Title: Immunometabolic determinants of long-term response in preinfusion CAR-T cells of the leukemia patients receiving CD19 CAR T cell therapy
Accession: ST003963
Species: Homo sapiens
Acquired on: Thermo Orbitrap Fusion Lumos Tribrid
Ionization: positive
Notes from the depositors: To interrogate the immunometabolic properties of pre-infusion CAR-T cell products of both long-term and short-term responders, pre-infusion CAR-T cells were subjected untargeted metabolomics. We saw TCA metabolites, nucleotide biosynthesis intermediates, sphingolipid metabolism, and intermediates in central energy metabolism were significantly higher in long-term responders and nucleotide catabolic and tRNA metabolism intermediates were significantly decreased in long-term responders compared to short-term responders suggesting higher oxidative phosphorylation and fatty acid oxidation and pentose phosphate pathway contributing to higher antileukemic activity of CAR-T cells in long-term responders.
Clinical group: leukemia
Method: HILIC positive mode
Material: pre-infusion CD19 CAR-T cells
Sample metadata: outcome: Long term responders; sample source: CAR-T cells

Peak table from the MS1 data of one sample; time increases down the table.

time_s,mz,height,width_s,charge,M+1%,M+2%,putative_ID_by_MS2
118,98.0712,3.1e7,6,1,4,-,
118,81.0447,1.0e7,11,1,4,-,C4H5N2+
118,163.0978,4.7e6,6,-,-,-,C8H11N4+
118,122.0714,3.7e6,14,-,-,-,
118,95.0603,3.1e6,11,-,-,-,C5H7N2+
118,179.0928,1.7e6,11,1,10,-,C8H11N4O+
120,74.0965,1.3e7,4,-,-,-,
121,192.1595,7.4e6,22,1,8,-,Triisopropanolamine; C9H21NO3 [M+H]+
121,130.1590,4.9e6,5,-,-,-,
121,136.0617,2.6e6,9,-,-,-,C5H6N5+
121,100.0756,2.2e6,6,-,-,-,
121,125.1072,2.1e6,9,-,-,-,C7H13N2+
123,81.0447,1.1e7,4,-,-,-,C4H5N2+
123,83.0603,1.0e7,6,1,4,-,
123,99.0552,8.6e6,4,1,5,-,
123,140.0818,4.5e6,18,-,-,-,C6H10N3O+
123,123.0793,3.4e6,4,-,-,-,
123,149.0822,1.7e6,36,-,-,-,C7H9N4+
123,76.0393,1.3e6,4,-,-,-,
126,130.1590,4.6e6,13,-,-,-,
126,85.0761,1.6e7,4,-,-,-,
130,123.0792,2.2e6,3,-,-,-,
132,122.0965,9.4e6,23,-,-,-,C8H12N+
132,252.0197,6.1e6,18,-,-,-,
132,136.0617,3.0e6,8,-,-,-,C5H6N5+
132,100.0756,2.0e6,8,-,-,-,
132,229.0038,1.4e6,12,-,-,-,
133,125.1072,2.2e6,11,-,-,-,C7H13N2+
135,123.0792,3.0e6,5,-,-,-,
136,136.0617,2.8e6,4,-,-,-,C5H6N5+
137,97.0760,7.2e6,83,-,-,-,C5H9N2+
137,100.0756,2.2e6,6,-,-,-,
139,136.0617,2.9e6,2,-,-,-,C5H6N5+
139,125.1072,2.1e6,3,-,-,-,C7H13N2+
140,101.0709,4.4e6,34,-,-,-,C4H9N2O+
140,110.0712,4.3e6,27,-,-,-,C5H8N3+
140,151.0978,1.5e6,64,-,-,-,C7H11N4+
140,122.0713,2.7e6,10,-,-,-,
142,85.0761,1.3e7,3,-,-,-,
143,85.0760,1.9e7,5,-,-,-,
145,136.0617,2.8e6,7,-,-,-,C5H6N5+
146,74.0964,1.6e7,3,-,-,-,
146,110.0712,4.2e6,6,-,-,-,C5H8N3+
146,125.1072,2.4e6,5,-,-,-,C7H13N2+
147,98.0712,2.6e7,3,1,5,8,C4H8N3+
147,81.0447,8.6e6,4,-,-,-,C4H5N2+
147,123.0793,2.7e6,4,-,-,-,
147,95.0603,2.3e6,6,-,-,-,C5H7N2+
147,179.0928,1.3e6,3,1,9,-,C8H11N4O+
147,122.0713,3.3e6,3,1,7,-,
149,122.0965,7.9e6,7,-,-,-,C8H12N+
149,125.1072,1.8e6,5,-,-,-,C7H13N2+
150,74.0964,1.4e7,5,-,-,-,
150,136.0617,2.7e6,5,-,-,-,C5H6N5+
152,99.0552,8.9e6,6,-,-,-,C4H7N2O+
152,113.0709,8.8e6,6,1,6,-,C5H9N2O+
152,95.0603,2.4e6,9,-,-,-,C5H7N2+
152,98.0713,1.6e7,4,-,-,-,C4H8N3+
154,101.0709,3.2e6,5,-,-,-,
154,122.0713,2.9e6,5,-,-,-,
155,136.0617,2.9e6,4,-,-,-,C5H6N5+
156,125.1072,2.2e6,5,-,-,-,C7H13N2+
157,98.0712,2.6e7,4,-,-,-,C4H8N3+
157,125.0902,4.7e6,4,1,2,-,
160,74.0964,1.4e7,8,-,-,-,
160,122.0964,9.1e6,16,-,-,-,C8H12N+
160,136.0617,2.9e6,10,-,-,-,C5H6N5+
160,125.1072,2.3e6,14,-,-,-,C7H13N2+
160,100.0756,1.9e6,13,-,-,-,
162,85.0760,1.8e7,23,-,-,-,C4H9N2+
162,110.0712,4.2e6,31,1,6,-,C5H8N3+
162,126.1025,1.6e6,6,1,7,-,
166,81.0447,9.2e6,15,-,-,-,C4H5N2+
166,113.0709,6.9e6,7,-,-,-,C5H9N2O+
168,122.0713,4.2e6,7,-,-,-,
168,161.0821,2.7e6,6,-,-,-,C8H9N4+
168,136.0617,2.2e6,3,-,-,-,C5H6N5+
168,175.0978,1.3e6,6,-,-,-,C9H11N4+
169,74.0964,1.0e7,18,-,-,-,
170,85.0761,1.1e7,3,-,-,-,
171,98.0713,2.4e7,4,-,-,-,C4H8N3+
173,122.0964,8.9e6,16,-,-,-,C8H12N+
173,125.1072,2.3e6,9,-,-,-,C7H13N2+
175,136.0617,2.8e6,13,-,-,-,C5H6N5+
176,85.0760,2.0e7,7,-,-,-,C4H9N2+
177,100.0756,1.8e6,19,-,-,-,
178,98.0712,2.6e7,5,-,-,-,
178,122.0713,3.7e6,3,-,-,-,
178,95.0603,2.9e6,14,-,-,-,C5H7N2+
179,175.0978,1.3e6,4,-,-,-,
182,98.0712,2.1e7,4,-,-,-,C4H8N3+
184,98.0712,2.7e7,5,1,4,-,C4H8N3+
184,85.0760,2.7e7,6,1,4,-,C4H9N2+
184,83.0603,9.2e6,5,-,-,-,
184,81.0447,8.6e6,7,-,-,-,C4H5N2+
184,113.0709,8.0e6,13,-,-,-,C5H9N2O+
184,99.0552,6.6e6,3,-,-,-,
184,101.0709,5.4e6,51,-,-,-,C4H9N2O+
184,110.0712,4.5e6,6,-,-,-,C5H8N3+
184,125.0902,4.5e6,5,-,-,-,
184,122.0713,3.4e6,8,-,-,-,
184,123.0792,2.9e6,6,1,14,21,
184,95.0603,2.6e6,10,-,-,-,C5H7N2+
184,111.0916,1.5e6,22,-,-,-,C6H11N2+
184,74.0600,1.4e6,17,-,-,-,
184,76.0393,1.4e6,2,-,-,-,
184,125.0708,1.3e6,27,-,-,-,C6H9N2O+
185,136.0617,2.1e6,5,-,-,-,C5H6N5+
188,122.0965,7.1e6,4,-,-,-,C8H12N+
189,136.0617,2.4e6,3,-,-,-,C5H6N5+
190,110.0712,4.3e6,23,-,-,-,C5H8N3+
190,125.1072,1.9e6,10,-,-,-,C7H13N2+
190,703.5746,1.5e6,12,-,-,-,
191,122.0713,2.4e6,6,-,-,-,
193,125.1072,1.8e6,3,-,-,-,C7H13N2+
193,95.0603,1.3e6,3,-,-,-,C5H7N2+
194,136.0617,2.6e6,11,-,-,-,C5H6N5+
194,100.0756,1.5e6,14,-,-,-,
195,95.0603,1.4e6,3,-,-,-,C5H7N2+
196,125.1072,2.0e6,15,-,-,-,C7H13N2+
197,85.0760,1.5e7,7,-,-,-,C4H9N2+
198,113.0709,4.5e6,6,-,-,-,C5H9N2O+
201,122.0713,2.6e6,4,-,-,-,
201,155.9742,2.1e6,3,-,-,-,
201,197.0008,1.4e6,3,-,-,-,
202,99.0552,6.4e6,5,-,-,-,
202,113.0708,5.6e6,5,-,-,-,
202,140.0818,2.7e6,8,-,-,-,C6H10N3O+
202,95.0603,2.0e6,6,1,5,-,C5H7N2+
202,97.0760,3.9e6,25,-,-,-,C5H9N2+
202,125.0902,3.5e6,5,1,3,-,
203,85.0760,2.1e7,4,1,5,-,C4H9N2+
205,136.0617,2.9e6,9,-,-,-,C5H6N5+
210,125.1072,1.6e6,6,-,-,-,C7H13N2+
211,98.0712,2.6e7,2,1,5,-,C4H8N3+
211,81.0447,5.9e6,2,-,-,-,C4H5N2+
211,99.0552,4.0e6,2,-,-,-,
211,113.0709,3.1e6,2,-,-,-,C5H9N2O+
215,122.0964,5.5e6,33,-,-,-,C8H12N+
215,130.1590,2.4e6,9,-,-,-,
216,125.1072,1.3e6,2,-,-,-,C7H13N2+
217,85.0760,2.2e7,3,-,-,-,
217,113.0708,2.4e6,5,-,-,-,C5H9N2O+
218,97.0760,3.6e6,26,1,5,2,C5H9N2+
219,130.1590,3.4e6,6,-,-,-,
219,125.1072,1.5e6,29,-,-,-,C7H13N2+
222,130.1590,3.3e6,3,-,-,-,
223,98.0712,3.7e7,3,-,-,-,C4H8N3+
223,81.0447,4.5e6,4,-,-,-,C4H5N2+
223,99.0552,2.7e6,4,-,-,-,
223,110.0712,1.9e6,3,-,-,-,C5H8N3+
226,81.0447,2.3e6,3,-,-,-,
226,110.0712,1.5e6,9,-,-,-,C5H8N3+
227,98.0713,1.9e7,6,1,5,-,C4H8N3+
227,155.9742,1.8e6,2,-,-,-,
229,130.1590,3.5e6,6,1,10,-,
230,99.0552,1.4e6,2,-,-,-,
231,98.0712,1.9e7,3,1,5,-,C4H8N3+
232,85.0760,9.3e6,6,-,-,-,C4H9N2+
236,98.0712,4.8e7,2,1,5,-,
236,81.0446,3.5e6,2,1,4,-,
236,99.0551,2.1e6,2,-,-,-,
236,83.0603,2.1e6,8,-,-,-,
236,163.0977,1.9e6,3,1,7,-,C8H11N4+
236,110.0712,1.7e6,4,-,-,-,C5H8N3+
236,140.0817,1.3e6,2,-,-,-,C6H10N3O+
239,125.0902,1.7e6,2,-,-,-,
239,99.0744,1.5e6,2,-,-,-,
239,83.0603,1.5e6,3,-,-,-,
240,81.0446,2.7e6,3,-,-,-,
244,83.0603,1.4e6,3,-,-,-,
245,98.0712,4.8e7,2,1,5,-,C4H8N3+
245,163.0977,1.5e6,4,-,-,-,C8H11N4+
246,122.0964,3.2e6,10,-,-,-,C8H12N+
247,98.0712,3.9e7,4,-,-,-,C4H8N3+
249,85.0760,7.9e6,2,1,5,-,C4H9N2+
249,97.0759,1.9e6,13,1,7,-,C5H9N2+
249,101.0709,1.7e6,7,-,-,-,
250,130.1589,3.8e6,19,-,-,-,
250,782.5690,2.8e6,9,1,50,-,
254,98.0712,1.8e7,8,1,4,-,C4H8N3+
255,786.6000,5.8e6,12,1,43,24,PC 36:2; C44H84NO8P [M+H]+
255,784.5840,3.0e6,12,1,45,-,
255,101.0709,1.4e6,5,-,-,-,
256,85.0760,7.5e6,3,-,-,-,C4H9N2+
258,760.5845,1.5e7,8,1,47,12,PC 34:1; C42H82NO8P [M+H]+
258,758.5691,4.4e6,9,1,47,-,C42H81NO8P+
261,98.0712,4.1e7,2,1,4,-,
261,81.0446,1.8e6,2,-,-,-,C4H5N2+
261,732.5536,5.2e6,8,1,46,17,
262,122.0964,2.3e6,4,-,-,-,C8H12N+
262,97.0759,1.4e6,46,1,7,-,C5H9N2+
262,85.0759,6.4e6,2,1,5,-,C4H9N2+
262,101.0709,1.4e6,3,-,-,-,C4H9N2O+
267,186.2217,1.7e7,25,1,12,-,Tributylamine; C12H27N [M+H]+
267,146.1176,1.4e6,11,-,-,-,C7H16NO2+
269,85.0759,1.8e6,3,-,-,-,
270,202.2165,2.4e7,25,-,-,-,
271,98.0712,1.4e7,5,-,-,-,C4H8N3+
272,203.2197,2.1e6,18,-,-,-,
